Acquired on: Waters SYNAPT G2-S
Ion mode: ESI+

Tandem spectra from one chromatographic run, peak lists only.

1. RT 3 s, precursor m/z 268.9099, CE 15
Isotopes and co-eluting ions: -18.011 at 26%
58.027, 406; 83.044, 918; 84.072, 481; 111.992, 391; 115.112, 376; 132.903, 922; 139.860, 617; 140.916, 572; 149.910, 421; 151.049, 481; 155.862, 376; 156.927, 481; 158.886, 542; 167.874, 542; 176.824, 632; 184.177, 617; 192.871, 843; 198.925, 391; 200.870, 542; 205.890, 406; 208.903, 918; 210.883, 999; 217.863, 707; 220.139, 481; 224.210, 647; 231.886, 421; 235.249, 421; 263.801, 451

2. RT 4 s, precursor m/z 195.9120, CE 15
71.061, 253; 104.963, 340; 107.901, 170; 116.928, 159; 117.935, 159; 132.980, 276; 138.950, 361; 138.966, 308; 156.960, 999; 166.074, 213; 170.046, 446; 177.904, 255

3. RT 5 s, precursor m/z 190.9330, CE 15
107.047, 611; 132.906, 999; 132.912, 367; 133.904, 376; 134.903, 446; 134.946, 578; 135.045, 396; 145.906, 314; 150.915, 944; 150.920, 146; 153.108, 330; 168.925, 892; 179.060, 743

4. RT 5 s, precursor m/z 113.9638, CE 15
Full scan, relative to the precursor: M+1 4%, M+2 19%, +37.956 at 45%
52.637, 999

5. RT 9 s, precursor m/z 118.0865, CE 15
116.060, 472; 118.089, 999

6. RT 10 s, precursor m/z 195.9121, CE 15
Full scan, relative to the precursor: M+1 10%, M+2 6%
65.988, 288; 96.960, 212; 103.862, 394; 105.024, 268; 105.991, 348; 120.953, 651; 121.952, 500; 122.951, 242; 126.827, 242; 129.981, 318; 136.923, 500; 138.951, 348; 138.961, 379; 154.093, 227; 156.887, 288; 178.012, 999; 180.085, 348; 194.181, 318

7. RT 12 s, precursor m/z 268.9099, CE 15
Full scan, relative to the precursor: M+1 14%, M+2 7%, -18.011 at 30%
80.033, 204; 96.937, 342; 105.070, 185; 130.908, 185; 132.903, 693; 133.912, 999; 137.964, 407; 139.860, 210; 153.868, 197; 166.932, 641; 167.921, 395; 168.930, 185; 171.861, 185; 182.934, 358; 188.892, 530; 191.933, 185; 192.869, 345; 193.866, 407; 200.855, 185; 202.856, 333; 208.929, 321; 209.218, 654; 211.764, 284; 216.858, 234; 216.942, 281; 220.872, 395; 227.072, 320; 266.898, 173

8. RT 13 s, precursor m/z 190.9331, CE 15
72.938, 161; 96.962, 218; 100.932, 241; 104.959, 241; 107.046, 161; 108.053, 184; 132.904, 999; 133.041, 262; 133.152, 264; 149.909, 218; 150.915, 368; 150.920, 149; 158.958, 230; 165.073, 172; 173.930, 172; 179.079, 241

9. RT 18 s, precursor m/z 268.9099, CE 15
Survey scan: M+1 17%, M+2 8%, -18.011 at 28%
73.095, 369; 78.008, 576; 84.960, 476; 97.861, 376; 107.088, 413; 124.962, 288; 133.042, 313; 141.038, 275; 144.855, 350; 156.863, 313; 158.928, 300; 161.817, 288; 170.183, 488; 186.829, 288; 189.915, 463; 192.034, 338; 192.111, 286; 192.869, 739; 195.838, 926; 204.883, 426; 205.149, 476; 210.877, 999; 210.884, 425; 224.948, 450; 227.887, 325; 228.903, 363; 250.820, 250; 253.903, 500

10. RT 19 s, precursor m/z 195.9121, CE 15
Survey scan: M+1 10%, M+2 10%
68.051, 271; 124.896, 617; 133.911, 284; 136.047, 308; 136.931, 185; 138.949, 141; 138.955, 203; 138.966, 999; 169.061, 234; 184.982, 185

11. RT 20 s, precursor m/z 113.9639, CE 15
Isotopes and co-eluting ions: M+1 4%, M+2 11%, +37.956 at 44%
84.159, 999

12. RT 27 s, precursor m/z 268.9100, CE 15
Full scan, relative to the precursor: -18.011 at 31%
85.051, 392; 116.142, 411; 133.110, 255; 150.915, 548; 150.990, 411; 154.091, 302; 155.916, 999; 162.881, 194; 172.176, 490; 173.001, 274; 173.173, 206; 178.010, 235; 182.794, 234; 184.930, 235; 191.031, 284; 198.928, 195; 203.227, 372; 203.870, 411; 204.822, 225; 204.947, 274; 208.942, 255; 210.881, 813; 228.163, 206; 228.890, 299; 229.810, 195; 242.743, 274; 246.217, 196; 250.956, 225

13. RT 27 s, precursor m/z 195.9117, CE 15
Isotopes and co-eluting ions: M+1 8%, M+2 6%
85.029, 999; 104.958, 389; 122.949, 255; 124.899, 415; 128.904, 195; 132.904, 324; 138.951, 558; 150.066, 454; 154.984, 234; 158.072, 739; 163.961, 221; 178.909, 246

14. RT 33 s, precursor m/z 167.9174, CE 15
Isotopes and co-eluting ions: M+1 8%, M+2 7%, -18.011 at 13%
71.926, 544; 89.940, 999; 93.055, 435; 124.019, 483; 152.903, 546; 153.024, 338

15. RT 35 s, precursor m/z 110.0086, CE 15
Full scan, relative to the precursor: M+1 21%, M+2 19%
55.775, 577; 62.968, 807; 79.439, 845; 81.501, 577; 82.090, 538; 84.083, 999; 86.839, 692; 87.192, 807; 97.285, 884; 106.355, 730

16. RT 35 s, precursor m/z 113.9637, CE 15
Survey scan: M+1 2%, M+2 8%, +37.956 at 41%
77.829, 311; 104.086, 999; 105.120, 311

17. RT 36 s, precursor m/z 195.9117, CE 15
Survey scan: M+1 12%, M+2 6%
72.938, 363; 122.978, 340; 123.965, 772; 126.947, 318; 126.961, 380; 148.085, 545; 162.927, 340; 178.931, 999

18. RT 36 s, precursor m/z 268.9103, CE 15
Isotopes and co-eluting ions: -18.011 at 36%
91.056, 268; 112.956, 250; 114.916, 307; 123.054, 403; 150.918, 259; 157.980, 307; 163.879, 249; 169.911, 279; 179.933, 394; 180.881, 269; 181.923, 298; 184.136, 346; 185.884, 250; 186.877, 547; 188.919, 240; 192.896, 259; 192.950, 403; 193.863, 634; 194.870, 298; 195.949, 269; 200.888, 653; 210.880, 999; 210.901, 307; 214.934, 346; 216.900, 317; 226.886, 288; 255.837, 336; 260.808, 259

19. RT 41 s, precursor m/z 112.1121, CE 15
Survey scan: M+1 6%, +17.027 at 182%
112.111, 999

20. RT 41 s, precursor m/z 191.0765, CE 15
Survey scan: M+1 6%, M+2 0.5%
81.106, 340; 191.079, 999

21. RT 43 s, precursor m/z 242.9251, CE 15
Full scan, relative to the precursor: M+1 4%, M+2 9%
50.018, 296; 51.923, 236; 57.076, 259; 60.087, 254; 66.953, 250; 73.890, 236; 83.093, 254; 84.080, 277; 97.056, 235; 98.078, 624; 100.016, 518; 102.051, 310; 135.943, 240; 155.038, 235; 172.134, 259; 180.201, 370; 181.958, 245; 186.907, 256; 186.913, 999; 190.823, 481; 192.934, 337; 197.981, 240; 202.133, 245; 206.102, 240; 206.220, 236; 208.944, 250; 215.762, 250; 235.910, 305

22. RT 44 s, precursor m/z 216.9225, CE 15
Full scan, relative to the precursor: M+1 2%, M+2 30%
171.150, 197; 177.060, 999; 186.315, 156

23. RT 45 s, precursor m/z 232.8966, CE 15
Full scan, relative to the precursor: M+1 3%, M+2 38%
120.066, 881; 126.066, 617; 131.062, 646; 132.956, 411; 172.060, 999; 174.189, 411; 178.011, 735

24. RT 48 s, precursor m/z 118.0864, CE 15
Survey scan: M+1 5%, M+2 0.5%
118.086, 999

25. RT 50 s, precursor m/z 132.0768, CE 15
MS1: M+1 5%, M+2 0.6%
60.990, 999

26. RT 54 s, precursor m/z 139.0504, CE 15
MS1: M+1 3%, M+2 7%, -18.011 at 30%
83.089, 310; 95.044, 224; 98.961, 241; 111.039, 999; 112.975, 207; 115.054, 276; 120.035, 677; 120.041, 441; 128.012, 204; 139.054, 390

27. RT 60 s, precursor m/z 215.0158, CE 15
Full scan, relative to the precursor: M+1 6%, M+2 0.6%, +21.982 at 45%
66.883, 263; 68.063, 472; 72.936, 847; 80.933, 378; 83.110, 257; 84.035, 257; 84.960, 230; 86.095, 459; 90.022, 675; 97.051, 347; 113.054, 243; 115.108, 540; 118.922, 999; 129.991, 257; 132.962, 364; 136.894, 594; 136.929, 562; 136.934, 729; 149.928, 243; 151.839, 270; 156.903, 243; 162.107, 297; 171.014, 243; 182.869, 729; 183.942, 243; 200.857, 270; 201.068, 310; 204.027, 472

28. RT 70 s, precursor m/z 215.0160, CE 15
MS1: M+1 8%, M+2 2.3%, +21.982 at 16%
84.077, 313; 89.939, 433; 108.920, 250; 110.978, 766; 112.022, 366; 118.919, 303; 118.924, 396; 135.004, 483; 136.897, 366; 136.930, 999; 138.971, 350; 154.904, 366; 155.838, 533; 155.980, 316; 157.008, 233; 180.858, 383; 198.126, 233; 198.835, 350; 199.924, 583

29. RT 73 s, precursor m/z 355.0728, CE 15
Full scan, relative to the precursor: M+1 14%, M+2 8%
76.021, 316; 85.039, 391; 92.025, 493; 114.971, 759; 116.016, 379; 132.958, 329; 134.894, 696; 161.989, 531; 173.861, 306; 173.873, 421; 174.967, 455; 177.032, 999; 177.838, 329; 178.019, 797; 189.849, 443; 201.007, 430; 201.887, 367; 213.879, 316; 232.050, 531; 234.894, 455; 235.019, 708; 245.914, 443; 250.804, 392; 256.825, 468; 272.957, 519; 303.957, 405; 311.153, 417; 319.849, 392

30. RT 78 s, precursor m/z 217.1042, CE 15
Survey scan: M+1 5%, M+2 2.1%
83.967, 482; 110.972, 374; 110.977, 293; 115.964, 435; 117.058, 267; 118.920, 999; 130.913, 188; 143.073, 188; 156.982, 223; 171.049, 165; 175.061, 259; 178.968, 165

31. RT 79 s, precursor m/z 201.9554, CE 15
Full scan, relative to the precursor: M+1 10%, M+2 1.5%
64.995, 786; 83.967, 999; 84.959, 306; 102.968, 437; 108.902, 349; 109.969, 699; 110.916, 349; 113.964, 611; 121.956, 502; 127.896, 677; 146.893, 327; 150.915, 393

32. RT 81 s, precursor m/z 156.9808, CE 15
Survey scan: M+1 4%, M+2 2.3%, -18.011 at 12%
104.620, 341; 110.096, 341; 123.595, 999; 141.613, 636

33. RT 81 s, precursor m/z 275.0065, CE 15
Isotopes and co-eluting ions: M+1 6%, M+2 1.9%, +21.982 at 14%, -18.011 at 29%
85.030, 277; 97.968, 303; 103.982, 271; 110.975, 999; 111.979, 249; 113.960, 314; 114.946, 271; 125.953, 325; 136.930, 433; 136.964, 303; 139.868, 271; 139.952, 292; 144.961, 227; 146.922, 259; 156.978, 474; 156.983, 500; 161.960, 303; 165.981, 325; 172.865, 336; 184.868, 206; 185.040, 214; 194.914, 217; 196.867, 217; 201.044, 931; 232.045, 455; 234.875, 281; 249.875, 238; 261.793, 292

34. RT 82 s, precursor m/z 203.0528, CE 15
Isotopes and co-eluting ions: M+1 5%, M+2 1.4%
112.957, 333; 115.052, 821; 119.061, 843; 120.973, 333; 139.034, 333; 139.952, 733; 140.949, 799; 147.915, 644; 149.905, 999; 150.913, 843

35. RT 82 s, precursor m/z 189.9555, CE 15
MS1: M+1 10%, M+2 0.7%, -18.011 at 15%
51.940, 375; 78.986, 624; 99.905, 699; 103.054, 724; 107.047, 500; 110.974, 599; 132.905, 974; 134.943, 524; 141.968, 999; 172.972, 375

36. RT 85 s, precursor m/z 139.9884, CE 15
86.942, 459; 98.961, 999; 98.984, 540; 121.556, 648; 134.525, 486

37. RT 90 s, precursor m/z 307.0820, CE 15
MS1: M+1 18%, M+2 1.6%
84.045, 27; 92.051, 42; 112.899, 28; 116.037, 31; 119.933, 28; 128.895, 52; 132.905, 27; 142.036, 40; 153.069, 28; 193.863, 31; 199.071, 39; 204.835, 49; 207.878, 84; 208.883, 47; 209.873, 999; 210.869, 37; 210.875, 84; 210.881, 178; 211.876, 28; 212.871, 29; 222.886, 41; 227.885, 189; 232.876, 39; 247.840, 30; 248.904, 28; 250.898, 80; 250.904, 94; 268.909, 53

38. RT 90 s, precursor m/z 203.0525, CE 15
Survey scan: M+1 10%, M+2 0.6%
95.857, 533; 98.975, 511; 102.942, 999; 118.947, 444; 126.986, 818; 130.906, 444; 132.904, 488; 144.866, 461; 163.164, 377; 176.068, 755; 187.084, 577

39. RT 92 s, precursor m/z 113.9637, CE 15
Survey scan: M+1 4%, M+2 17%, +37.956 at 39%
57.219, 999; 69.076, 484; 97.966, 471; 105.603, 545

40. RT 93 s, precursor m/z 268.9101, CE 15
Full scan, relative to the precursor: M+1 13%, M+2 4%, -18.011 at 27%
83.102, 145; 92.025, 145; 97.935, 297; 118.920, 198; 119.037, 503; 129.901, 173; 136.058, 420; 136.063, 534; 137.044, 999; 141.869, 206; 146.955, 214; 150.917, 229; 151.894, 150; 156.891, 259; 164.999, 160; 168.925, 221; 169.060, 206; 173.029, 168; 173.895, 259; 184.013, 160; 190.877, 252; 192.871, 175; 206.870, 275; 212.946, 168; 230.880, 175; 236.217, 168; 250.857, 175; 263.290, 290

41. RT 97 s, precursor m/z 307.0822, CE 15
71.929, 22; 86.037, 23; 110.997, 25; 132.906, 35; 136.930, 33; 141.051, 22; 147.006, 46; 190.995, 25; 192.870, 115; 207.877, 76; 209.873, 999; 210.870, 52; 210.879, 99; 211.872, 55; 225.886, 44; 227.883, 555; 228.133, 25; 228.891, 138; 235.027, 27; 245.103, 28; 245.890, 28; 250.899, 214; 251.899, 23; 265.040, 30; 268.910, 62; 281.874, 35; 291.059, 66; 291.852, 39

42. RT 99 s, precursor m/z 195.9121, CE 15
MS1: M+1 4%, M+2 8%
83.952, 524; 98.960, 674; 111.893, 450; 121.953, 524; 124.953, 450; 134.893, 375; 135.900, 674; 136.931, 545; 138.951, 549; 139.959, 475; 154.908, 999; 165.931, 375; 168.930, 375

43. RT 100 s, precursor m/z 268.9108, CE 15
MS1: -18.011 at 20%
111.000, 15; 112.901, 15; 119.034, 115; 119.039, 76; 120.039, 53; 125.132, 26; 131.089, 23; 132.900, 53; 134.903, 24; 136.062, 999; 136.997, 17; 137.058, 42; 149.905, 26; 151.926, 33; 155.859, 33; 157.888, 17; 163.973, 20; 176.973, 28; 182.936, 23; 208.897, 33; 210.881, 80; 212.869, 44; 222.211, 44; 226.925, 28; 230.881, 36; 230.948, 16; 233.209, 28; 233.954, 20

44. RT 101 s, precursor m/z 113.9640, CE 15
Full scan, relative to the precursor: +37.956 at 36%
101.579, 999

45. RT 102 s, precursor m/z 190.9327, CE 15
103.006, 216; 106.068, 283; 107.049, 243; 122.950, 500; 130.896, 230; 133.088, 230; 134.896, 351; 135.043, 999; 135.152, 216; 146.061, 203; 147.064, 513; 155.920, 688; 164.063, 338

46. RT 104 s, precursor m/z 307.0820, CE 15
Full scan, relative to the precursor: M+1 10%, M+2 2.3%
67.987, 22; 84.091, 22; 89.024, 25; 105.073, 25; 140.018, 40; 168.929, 35; 177.033, 60; 179.049, 58; 185.040, 31; 192.866, 46; 199.074, 32; 206.871, 36; 207.875, 81; 209.873, 999; 210.873, 120; 210.882, 56; 211.873, 78; 212.872, 42; 227.883, 172; 227.889, 90; 228.885, 35; 228.893, 29; 231.038, 40; 231.046, 27; 245.896, 34; 250.901, 305; 252.901, 25; 268.912, 136

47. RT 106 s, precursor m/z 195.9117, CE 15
72.938, 717; 103.943, 304; 108.055, 369; 110.981, 500; 118.876, 565; 118.923, 999; 120.951, 652; 122.942, 478; 135.893, 999; 156.962, 326; 157.887, 304; 162.143, 304; 187.142, 456; 187.861, 326

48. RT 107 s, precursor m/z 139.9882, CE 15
96.963, 999; 100.955, 487; 103.053, 359; 121.040, 538

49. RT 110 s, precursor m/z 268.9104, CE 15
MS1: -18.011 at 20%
92.978, 426; 120.973, 389; 132.959, 500; 141.995, 629; 142.982, 574; 146.928, 592; 148.899, 481; 149.906, 721; 151.073, 592; 155.003, 407; 161.071, 703; 167.915, 537; 168.063, 462; 180.922, 537; 190.888, 389; 190.987, 999; 198.930, 943; 207.115, 462; 207.844, 444; 208.060, 426; 211.014, 462; 211.075, 554; 212.863, 444; 212.870, 426; 213.871, 721; 226.926, 392; 228.814, 481; 228.893, 481

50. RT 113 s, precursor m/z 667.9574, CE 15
88.059, 262; 107.992, 252; 140.839, 333; 175.914, 323; 195.768, 939; 223.084, 272; 227.921, 373; 263.104, 242; 285.103, 293; 294.242, 999; 339.390, 262; 353.168, 696; 362.403, 262; 371.857, 424; 391.007, 232; 416.684, 262; 443.890, 313; 462.228, 262; 489.950, 232; 514.763, 363; 540.069, 232; 541.175, 373; 554.262, 474; 583.586, 323; 593.182, 303; 625.380, 636; 650.594, 252; 663.456, 323

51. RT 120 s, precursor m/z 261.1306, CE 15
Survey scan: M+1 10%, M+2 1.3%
57.012, 10; 72.038, 8; 82.953, 7; 83.052, 6; 97.979, 9; 109.980, 13; 110.976, 13; 116.961, 8; 118.877, 9; 127.992, 76; 128.989, 6; 131.056, 6; 136.931, 6; 140.899, 8; 146.099, 9; 151.923, 10; 155.025, 7; 157.002, 17; 160.010, 6; 165.998, 8; 170.113, 7; 194.978, 7; 205.078, 7; 211.790, 8; 216.059, 7; 233.225, 8; 257.083, 12; 261.131, 999
